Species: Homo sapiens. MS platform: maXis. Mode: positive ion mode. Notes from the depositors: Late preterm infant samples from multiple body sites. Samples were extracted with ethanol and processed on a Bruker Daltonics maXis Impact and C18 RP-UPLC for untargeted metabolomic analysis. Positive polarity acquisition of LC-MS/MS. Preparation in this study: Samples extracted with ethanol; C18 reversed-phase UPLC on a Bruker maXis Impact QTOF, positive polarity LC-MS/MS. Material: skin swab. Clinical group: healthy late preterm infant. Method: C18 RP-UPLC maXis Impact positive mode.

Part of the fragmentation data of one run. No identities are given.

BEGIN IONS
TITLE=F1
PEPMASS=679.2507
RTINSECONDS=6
365.1353 100
337.1048 52
366.1402 19
338.1061 14
367.1436 3
339.1010 1
END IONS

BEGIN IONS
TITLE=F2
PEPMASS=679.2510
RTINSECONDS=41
365.1362 100
337.1057 46
366.1392 22
338.1084 11
367.1386 4
END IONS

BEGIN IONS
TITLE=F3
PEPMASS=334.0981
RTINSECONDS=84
149.0605 100
105.0345 28
150.0644 14
197.0131 3
106.0398 3
179.0066 3
215.0256 2
95.0472 2
160.9948 1
END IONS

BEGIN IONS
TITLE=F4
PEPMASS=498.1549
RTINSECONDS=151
185.0831 100
153.0560 17
170.0598 11
227.0946 10
197.0809 9
317.0873 9
209.0844 8
186.0833 7
268.0719 6
259.0664 6
END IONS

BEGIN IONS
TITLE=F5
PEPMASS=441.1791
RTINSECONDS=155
441.1787 100
233.0820 10
279.0992 5
204.0759 5
185.0431 4
113.0219 3
END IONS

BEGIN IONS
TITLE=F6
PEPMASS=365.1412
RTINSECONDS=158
363.1694 100
305.1619 50
365.1440 45
347.1698 9
306.1688 5
353.0679 4
335.0531 4
END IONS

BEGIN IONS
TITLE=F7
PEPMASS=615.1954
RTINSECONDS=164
337.1091 100
338.1137 20
301.0773 14
339.1176 2
302.0826 2
409.1914 2
299.1516 1
303.0823 1
END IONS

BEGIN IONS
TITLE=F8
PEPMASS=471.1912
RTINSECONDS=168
471.1907 100
234.0905 24
469.1737 15
261.1148 7
232.0748 7
233.0793 6
441.1756 5
215.0235 4
440.1677 3
259.0807 3
END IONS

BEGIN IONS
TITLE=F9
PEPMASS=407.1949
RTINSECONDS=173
407.1968 100
349.1858 15
149.0616 8
163.0791 7
249.1179 5
391.2002 5
105.0360 5
347.1687 5
349.1495 5
END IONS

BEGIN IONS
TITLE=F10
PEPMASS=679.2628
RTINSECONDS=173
365.1426 100
337.1114 51
366.1462 24
338.1140 8
367.1479 2
677.2574 2
367.2178 2
339.1194 2
243.1040 1
END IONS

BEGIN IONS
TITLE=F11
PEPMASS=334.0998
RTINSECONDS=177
149.0622 100
105.0359 20
150.0643 11
106.0386 4
179.0054 3
149.0236 2
197.0142 2
215.0264 2
END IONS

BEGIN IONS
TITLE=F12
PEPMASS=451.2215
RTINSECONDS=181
451.2231 100
393.2169 22
233.0801 7
239.1300 3
249.0707 2
149.0611 2
394.2236 2
231.0546 2
435.2251 2
140.0750 2
END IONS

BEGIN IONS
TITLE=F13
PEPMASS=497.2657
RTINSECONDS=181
497.2662 100
479.2550 40
495.2511 15
480.2588 12
137.0627 11
271.1014 7
337.1137 3
283.1541 3
281.1411 3
231.0541 3
END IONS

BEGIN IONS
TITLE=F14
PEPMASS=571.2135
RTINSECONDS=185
181.0531 100
337.1122 38
365.1441 20
325.0974 10
199.0631 9
182.0559 8
261.1158 8
167.0740 7
338.1117 6
569.2833 6
END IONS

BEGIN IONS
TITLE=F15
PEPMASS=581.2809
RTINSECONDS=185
267.1602 100
337.1119 100
265.1461 38
338.1142 21
365.1432 15
268.1683 13
339.1215 8
266.1484 6
423.1324 6
269.1707 5
END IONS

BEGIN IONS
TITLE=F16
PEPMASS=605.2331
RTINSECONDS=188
605.2327 100
365.1437 9
249.1174 7
291.1272 5
495.1635 3
337.1118 3
590.2111 3
250.1194 2
261.1162 2
293.1440 2
END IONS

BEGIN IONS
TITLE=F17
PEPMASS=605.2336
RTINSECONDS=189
605.2322 100
365.1445 17
291.1251 17
249.1174 9
337.1118 8
293.1395 5
292.1292 4
445.1994 4
495.1615 3
366.1439 3
END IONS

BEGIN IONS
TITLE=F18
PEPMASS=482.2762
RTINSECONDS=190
482.2773 100
181.0527 53
205.0891 26
267.1602 20
105.0356 15
320.1010 14
239.1317 13
109.0301 13
182.0627 11
192.0837 11
END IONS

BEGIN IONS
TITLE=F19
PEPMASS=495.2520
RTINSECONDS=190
495.2512 100
267.1610 35
151.0406 23
493.2661 16
437.2429 11
268.1655 10
337.1137 10
435.2306 8
265.1089 7
479.2541 6
END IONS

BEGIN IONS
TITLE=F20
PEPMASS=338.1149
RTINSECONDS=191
338.1146 100
234.0891 34
232.0769 17
END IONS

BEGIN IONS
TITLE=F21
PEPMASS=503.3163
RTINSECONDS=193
133.0890 100
89.0625 76
177.1165 30
261.1117 19
265.1469 11
291.1259 7
87.0450 6
134.0868 6
285.0670 5
END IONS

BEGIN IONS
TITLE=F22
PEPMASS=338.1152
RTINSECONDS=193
338.1144 100
153.0567 24
END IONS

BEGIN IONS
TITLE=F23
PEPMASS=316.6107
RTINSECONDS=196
149.0625 100
105.0361 32
150.0659 11
167.0732 4
249.1177 4
187.0791 3
98.9775 3
106.0387 3
151.0436 2
189.0950 2
END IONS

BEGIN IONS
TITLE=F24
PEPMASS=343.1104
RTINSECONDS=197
181.0528 100
163.0788 22
105.0359 17
140.0507 10
153.0565 8
182.0564 7
171.0709 6
155.0740 3
199.0642 3
138.0328 2
END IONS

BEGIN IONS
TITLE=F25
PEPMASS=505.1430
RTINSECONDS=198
505.1410 100
181.0548 22
319.1100 7
267.1604 6
337.1108 6
291.0445 6
265.1437 6
307.1571 5
365.0939 5
162.0311 5
END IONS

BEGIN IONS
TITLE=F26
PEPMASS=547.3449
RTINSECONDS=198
337.1116 100
133.0886 45
89.0626 29
177.1166 17
233.0824 15
338.1157 14
545.2137 8
181.0504 7
307.1578 6
249.1149 6
END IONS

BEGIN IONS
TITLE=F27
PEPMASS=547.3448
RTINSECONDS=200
337.1118 100
338.1152 26
133.0884 20
267.1624 16
89.0626 15
307.1586 10
233.0841 9
319.1136 8
177.1163 8
181.0524 7
END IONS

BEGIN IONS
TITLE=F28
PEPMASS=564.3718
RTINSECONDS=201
337.1124 100
133.0884 63
267.1631 58
177.1152 35
89.0628 30
338.1199 16
547.3475 14
268.1691 13
249.1151 11
561.2062 10
END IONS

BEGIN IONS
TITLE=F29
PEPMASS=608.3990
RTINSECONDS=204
267.1631 100
133.0887 31
89.0629 18
268.1655 16
177.1157 14
365.1440 13
591.3736 8
293.1409 4
337.1140 4
366.1497 3
END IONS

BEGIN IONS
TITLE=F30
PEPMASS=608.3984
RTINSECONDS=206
267.1625 100
133.0893 25
291.1273 20
365.1440 15
337.1096 14
268.1666 11
89.0622 11
177.1181 8
293.1394 8
285.1353 5
END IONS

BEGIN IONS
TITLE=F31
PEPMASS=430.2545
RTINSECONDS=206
216.1287 100
159.0686 36
123.1200 22
217.1338 18
115.0414 16
301.1049 15
430.2514 13
102.0939 10
301.1371 9
263.0885 9
END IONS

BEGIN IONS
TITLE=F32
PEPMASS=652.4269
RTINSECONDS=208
337.1125 100
338.1161 18
133.0889 13
177.1151 7
89.0624 5
635.3981 4
339.1201 3
307.1568 2
652.4267 2
221.1434 1
END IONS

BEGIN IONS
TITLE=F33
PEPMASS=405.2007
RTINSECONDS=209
167.0741 100
168.0765 12
163.0781 12
161.0615 8
193.0911 6
147.0448 5
115.0582 5
105.0359 5
219.1033 5
123.0474 4
END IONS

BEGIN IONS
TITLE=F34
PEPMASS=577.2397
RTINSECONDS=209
577.2394 100
337.1126 28
265.1467 15
365.1443 14
267.1623 7
541.1916 7
263.0848 6
338.1147 5
366.1483 4
167.0738 4
END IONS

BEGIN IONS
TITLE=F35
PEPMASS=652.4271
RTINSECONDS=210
337.1133 100
338.1161 17
133.0892 7
177.1162 3
469.2226 3
339.1189 3
307.1581 2
89.0624 2
465.1920 2
635.4024 1
END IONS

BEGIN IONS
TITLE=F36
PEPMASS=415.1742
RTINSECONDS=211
263.0865 100
245.0755 85
227.0647 27
264.0893 10
415.1746 8
281.0969 7
246.0777 7
189.0477 5
209.0538 5
205.0922 3
END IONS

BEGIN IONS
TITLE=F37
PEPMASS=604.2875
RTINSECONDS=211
415.1740 100
263.0865 58
245.0755 23
416.1778 20
227.0647 6
264.0898 6
433.1863 5
417.1789 4
281.0973 4
246.0787 2
END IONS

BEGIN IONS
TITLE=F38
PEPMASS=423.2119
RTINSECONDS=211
167.0744 100
233.0818 60
383.1750 36
251.0928 16
193.0909 12
384.1754 11
355.1801 11
423.2108 10
234.0860 8
168.0789 7
END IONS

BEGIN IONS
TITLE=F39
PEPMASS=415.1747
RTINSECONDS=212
263.0861 100
245.0755 96
227.0655 27
246.0777 12
264.0915 11
415.1744 8
209.0531 6
189.0495 5
281.0958 5
228.0687 4
END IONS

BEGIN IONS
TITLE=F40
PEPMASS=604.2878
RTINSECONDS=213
415.1746 100
263.0863 67
245.0755 27
416.1783 20
227.0636 7
264.0908 6
281.0975 6
433.1861 5
417.1782 4
365.1443 3
END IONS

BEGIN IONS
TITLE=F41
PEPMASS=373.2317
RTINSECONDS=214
135.1202 100
193.1637 82
211.1740 80
109.1045 75
175.1514 60
137.0983 42
151.1524 36
133.1039 20
119.0889 16
136.1230 15
END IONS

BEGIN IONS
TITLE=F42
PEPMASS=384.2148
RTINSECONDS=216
384.2145 100
381.7081 23
245.0777 17
251.0867 15
89.0638 14
107.0519 10
133.0971 10
211.1042 8
231.0931 7
277.1100 7
END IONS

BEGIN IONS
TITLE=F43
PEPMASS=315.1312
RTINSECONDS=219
149.0636 100
105.0365 30
107.0521 20
150.0667 9
133.0689 7
147.0867 3
106.0424 2
145.0676 2
245.0744 1
187.1195 1
END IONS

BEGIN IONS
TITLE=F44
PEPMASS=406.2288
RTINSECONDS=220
406.2285 100
403.7172 30
403.2233 20
149.0637 10
251.0853 10
233.0868 10
89.0632 7
133.0894 6
177.1135 6
163.0792 6
END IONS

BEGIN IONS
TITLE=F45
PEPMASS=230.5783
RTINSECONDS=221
215.0289 100
105.0372 88
197.0179 63
149.0640 45
179.0067 34
160.9957 16
106.0405 11
95.0522 11
216.0314 9
163.0318 8
END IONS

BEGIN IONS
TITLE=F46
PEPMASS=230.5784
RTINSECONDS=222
215.0285 100
105.0375 78
197.0177 65
149.0640 40
179.0071 38
160.9963 13
106.0406 9
216.0330 9
95.0528 9
163.0322 7
END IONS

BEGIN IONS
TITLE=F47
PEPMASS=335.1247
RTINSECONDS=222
230.0769 100
105.0372 72
215.0288 57
285.0730 49
197.0182 38
267.0624 34
179.0069 20
163.0326 19
149.0639 18
181.0438 14
END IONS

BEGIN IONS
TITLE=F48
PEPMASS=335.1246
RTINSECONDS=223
230.0767 100
105.0370 73
215.0287 61
285.0726 48
197.0180 36
267.0624 34
179.0067 20
163.0325 19
149.0639 18
181.0435 14
END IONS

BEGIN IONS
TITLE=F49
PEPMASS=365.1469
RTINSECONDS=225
365.1477 100
349.2119 41
105.0372 25
149.0633 23
215.0328 19
267.0619 19
285.0758 18
197.0215 13
363.1632 12
350.2147 11
END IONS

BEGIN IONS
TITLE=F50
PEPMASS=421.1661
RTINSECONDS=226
149.0640 100
105.0368 20
247.0926 18
211.1028 17
150.0670 9
229.0806 8
421.1662 3
211.0749 3
212.1061 2
106.0398 2
END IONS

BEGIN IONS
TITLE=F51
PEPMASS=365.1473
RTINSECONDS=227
365.1500 100
105.0368 41
349.2084 28
230.0770 18
363.1871 17
215.0289 16
251.1311 15
149.0627 13
285.0717 13
167.0739 12
END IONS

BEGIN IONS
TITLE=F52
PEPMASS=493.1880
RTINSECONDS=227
301.1044 100
285.0722 41
303.0406 25
319.1146 24
267.0601 24
215.0283 20
283.0933 14
302.1074 12
197.0196 10
181.0529 7
END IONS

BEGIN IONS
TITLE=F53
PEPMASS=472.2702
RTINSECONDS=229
472.2696 100
469.2591 24
233.0849 16
261.1195 16
469.7621 10
470.2663 7
133.0882 6
283.0331 6
265.1456 5
89.0625 4
END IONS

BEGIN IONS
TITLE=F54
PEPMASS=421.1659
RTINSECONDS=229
247.0923 100
229.0798 47
149.0643 22
211.0709 16
421.1617 16
248.0963 14
215.0265 12
285.0706 8
179.0098 8
197.0166 7
END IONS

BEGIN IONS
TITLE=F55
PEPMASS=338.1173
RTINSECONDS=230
215.0283 100
338.1157 97
179.0075 68
197.0175 54
221.0844 39
285.0753 35
105.0376 34
336.2007 28
267.0651 24
313.0724 21
END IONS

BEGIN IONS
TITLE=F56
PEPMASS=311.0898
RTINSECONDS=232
156.0812 100
156.0159 37
108.0480 34
311.0899 18
92.0526 17
154.0661 12
245.1099 12
149.0633 9
173.0635 8
155.0721 8
END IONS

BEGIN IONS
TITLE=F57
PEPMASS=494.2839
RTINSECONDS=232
494.2849 100
491.2762 19
491.7761 12
285.0709 11
215.0295 10
267.0613 7
301.1036 7
492.2747 6
133.0902 5
303.0422 5
END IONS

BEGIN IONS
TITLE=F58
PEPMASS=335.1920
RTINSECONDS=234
335.1925 100
149.0643 47
150.0675 44
215.0271 25
105.0377 21
197.0190 14
106.0384 13
267.0587 8
135.0776 6
179.0056 5
END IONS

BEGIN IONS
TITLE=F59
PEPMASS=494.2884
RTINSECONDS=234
494.2845 100
133.0901 31
285.0750 25
89.0624 20
267.0620 20
491.2744 19
491.7760 19
102.0713 18
177.1162 17
215.0276 14
END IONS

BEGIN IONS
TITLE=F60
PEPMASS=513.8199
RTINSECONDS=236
305.1462 100
133.0894 82
89.0632 71
177.1174 48
233.0823 40
211.1731 30
102.0714 25
303.1690 19
305.1153 18
105.0381 18
END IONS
